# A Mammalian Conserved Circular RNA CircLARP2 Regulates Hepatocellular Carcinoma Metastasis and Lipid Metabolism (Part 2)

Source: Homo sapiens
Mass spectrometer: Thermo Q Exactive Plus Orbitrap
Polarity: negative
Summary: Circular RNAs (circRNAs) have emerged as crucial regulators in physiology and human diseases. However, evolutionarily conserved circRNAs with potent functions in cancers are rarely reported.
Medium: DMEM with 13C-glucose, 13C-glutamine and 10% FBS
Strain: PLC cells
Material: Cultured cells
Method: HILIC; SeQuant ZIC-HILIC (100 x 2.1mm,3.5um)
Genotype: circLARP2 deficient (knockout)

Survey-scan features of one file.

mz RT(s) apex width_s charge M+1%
436.866 826 1.0e6 2 1 27
282.890 826 1.0e6 3 - -
526.849 826 1.0e6 3 1 10
288.936 826 1.1e7 2 1 15
322.887 827 1.3e7 3 - -
324.882 827 5.4e6 3 1 7
390.874 827 3.8e6 3 1 6
588.820 827 2.4e6 3 1 13
418.894 827 1.9e6 2 1 22
278.897 827 1.9e6 3 - -
323.883 827 1.7e6 2 1 17
276.881 827 1.6e6 3 - -
470.817 827 1.5e6 2 1 16
232.891 827 9.8e5 3 - -
486.882 827 9.6e5 2 1 21
174.956 827 8.3e7 3 1 4
160.977 827 1.0e7 3 1 3
189.008 827 8.5e6 3 1 6
242.943 827 7.2e6 6 1 5
520.832 827 4.0e6 3 1 11
146.961 827 2.5e6 4 - -
308.906 827 2.4e6 4 - -
178.949 827 1.8e6 4 - -
650.790 827 1.8e6 2 1 16
582.803 827 1.4e6 2 1 17
146.997 827 1.1e6 3 - -
304.914 827 4.6e7 3 1 6
434.872 827 8.6e6 2 1 8
372.901 827 5.6e6 3 1 8
452.845 827 5.4e6 2 1 9
502.859 827 5.1e6 2 1 9
440.889 827 3.8e6 4 1 11
570.847 827 3.1e6 3 1 11
319.889 827 1.8e6 3 - -
632.818 827 1.8e6 2 1 15
564.830 827 1.7e6 2 1 13
638.834 827 1.0e6 3 1 11
145.942 827 9.6e5 3 - -
189.932 827 9.3e5 4 - -
508.876 829 1.2e6 6 - -
180.973 830 1.8e6 4 - -
191.946 832 1.2e6 6 - -
146.966 832 1.1e6 3 - -
162.839 832 9.8e5 3 1 7
164.927 833 1.8e6 8 - -
160.842 833 1.1e6 2 - -
169.834 833 9.8e5 7 - -
134.895 834 3.4e6 5 - -
136.892 834 1.1e6 5 - -
116.928 834 2.2e7 5 - -
200.859 834 3.9e6 3 - -
102.932 834 1.0e6 5 - -
117.929 834 2.4e6 5 1 8
114.934 835 1.2e6 4 - -
199.851 835 2.1e6 3 - -
144.923 835 1.6e6 7 - -
192.993 835 1.9e6 8 - -
132.868 836 6.8e6 8 - -
134.865 836 6.7e6 7 - -
136.863 836 1.9e6 7 - -
150.983 836 1.7e6 12 - -
238.077 837 1.1e6 3 2 31
178.978 839 6.5e6 22 1 4
206.973 839 1.6e6 35 - -
201.889 841 1.0e6 14 - -
211.918 842 1.8e6 13 - -
239.949 843 1.8e6 14 - -
221.947 844 5.8e6 15 - -
249.978 844 5.4e6 16 - -
177.957 844 1.2e6 13 - -
123.902 844 9.4e5 11 - -
338.874 846 9.3e5 14 - -
239.903 846 1.4e6 49 - -
145.931 846 6.6e6 30 - -
187.873 846 1.2e6 34 - -
137.899 846 9.2e5 25 - -
135.902 848 2.9e6 26 - -
217.865 848 2.5e6 37 - -
197.902 849 1.7e6 32 - -
125.873 849 9.5e6 31 - -
235.926 849 8.1e6 44 - -
207.931 849 6.3e6 41 - -
127.870 849 6.2e6 31 - -
205.840 849 6.0e6 31 - -
207.837 849 5.9e6 31 - -
215.868 849 3.8e6 38 - -
225.897 849 2.8e6 37 - -
352.854 849 2.3e6 27 1 9
209.834 849 1.9e6 28 - -
129.867 849 9.3e5 30 - -
163.847 852 1.7e6 32 - -
227.894 852 9.5e5 37 - -
179.936 853 1.2e6 37 - -
118.030 853 9.5e5 42 - -
161.850 859 1.7e6 33 - -
197.808 867 8.5e6 9 - -
195.811 867 7.0e6 7 - -
199.805 867 4.0e6 8 - -
